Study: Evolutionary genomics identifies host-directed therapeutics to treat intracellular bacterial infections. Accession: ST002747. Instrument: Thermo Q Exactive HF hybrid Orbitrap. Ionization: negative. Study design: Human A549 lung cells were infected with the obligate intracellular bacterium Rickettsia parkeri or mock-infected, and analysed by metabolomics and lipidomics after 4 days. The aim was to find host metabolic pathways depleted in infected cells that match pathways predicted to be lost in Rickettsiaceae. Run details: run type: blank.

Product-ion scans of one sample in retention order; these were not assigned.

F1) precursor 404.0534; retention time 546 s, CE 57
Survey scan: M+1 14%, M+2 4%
66.0639 40
78.9592 100
164.8238 46
306.0748 69
339.3213 48

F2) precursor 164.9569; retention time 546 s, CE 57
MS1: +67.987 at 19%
78.9590 83
96.9695 100

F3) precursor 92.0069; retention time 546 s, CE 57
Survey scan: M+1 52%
75.8412 100
79.4244 83
84.3053 91

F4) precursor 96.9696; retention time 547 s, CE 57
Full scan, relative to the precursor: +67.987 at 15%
78.9590 100
96.9695 12

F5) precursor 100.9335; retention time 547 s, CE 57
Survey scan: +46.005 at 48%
59.9954 41
100.9335 100

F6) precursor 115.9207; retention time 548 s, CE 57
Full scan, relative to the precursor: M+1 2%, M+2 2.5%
51.8554 7
59.3011 6
68.2452 6
78.5645 7
80.5381 6
95.2300 6
99.9259 100
101.5542 7
115.9206 66

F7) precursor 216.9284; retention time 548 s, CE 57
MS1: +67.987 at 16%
78.9590 100
96.9696 90
198.9181 13
199.8502 5

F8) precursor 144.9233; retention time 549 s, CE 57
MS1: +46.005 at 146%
52.5999 20
58.0169 21
105.4616 23
115.9206 100

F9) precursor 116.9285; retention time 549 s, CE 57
73.0294 3
99.9258 70
116.9285 100

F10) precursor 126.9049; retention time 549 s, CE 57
57.4321 1
61.6403 1
100.3412 1
126.9049 100

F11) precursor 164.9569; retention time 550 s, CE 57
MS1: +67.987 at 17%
78.9590 99
96.9696 100

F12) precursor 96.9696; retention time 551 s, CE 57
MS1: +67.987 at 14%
78.9590 100
96.9696 11

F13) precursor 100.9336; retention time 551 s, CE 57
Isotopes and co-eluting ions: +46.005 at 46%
63.2819 58
84.7172 73
84.7534 57
100.9329 100

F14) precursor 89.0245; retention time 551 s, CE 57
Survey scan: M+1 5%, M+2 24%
76.5252 7
89.0243 100

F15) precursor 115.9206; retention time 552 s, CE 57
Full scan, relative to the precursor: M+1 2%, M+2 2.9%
68.7987 9
83.9881 11
99.9258 100
115.9207 98

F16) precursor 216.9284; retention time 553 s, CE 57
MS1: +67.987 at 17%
78.9590 100
96.9695 100
198.9179 14

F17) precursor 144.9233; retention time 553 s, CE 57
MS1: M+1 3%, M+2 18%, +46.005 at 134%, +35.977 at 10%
50.6178 22
71.0691 22
114.6098 23
115.9205 100
117.0060 21
123.4966 23

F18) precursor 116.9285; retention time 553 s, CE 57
73.0293 4
99.9258 75
116.9285 100

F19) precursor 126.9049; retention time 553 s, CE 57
50.1924 1
91.5088 2
107.7421 1
126.9049 100

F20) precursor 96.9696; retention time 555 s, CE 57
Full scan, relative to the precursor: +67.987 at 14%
78.9590 100
96.9696 12

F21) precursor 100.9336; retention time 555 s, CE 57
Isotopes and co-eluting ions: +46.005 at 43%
86.0686 80
100.9333 100

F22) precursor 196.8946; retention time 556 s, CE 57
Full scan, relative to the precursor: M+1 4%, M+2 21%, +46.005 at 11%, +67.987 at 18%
78.9590 100
152.9044 53
196.8948 79

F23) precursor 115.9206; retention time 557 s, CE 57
54.9992 10
99.9257 94
115.9204 100

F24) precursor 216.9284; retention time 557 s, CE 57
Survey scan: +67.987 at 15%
78.9590 100
96.9696 89
198.9182 12

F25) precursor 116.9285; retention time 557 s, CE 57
99.9258 68
116.9284 100

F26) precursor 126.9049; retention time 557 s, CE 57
57.3173 1
126.9049 100

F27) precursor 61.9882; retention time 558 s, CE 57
61.9882 100

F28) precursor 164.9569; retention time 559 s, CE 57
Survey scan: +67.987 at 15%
78.9590 100
96.9696 95

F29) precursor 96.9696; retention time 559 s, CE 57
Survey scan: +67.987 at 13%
78.9590 100
96.9696 12

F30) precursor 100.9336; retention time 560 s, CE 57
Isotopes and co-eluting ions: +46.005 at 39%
59.0269 33
100.9337 100
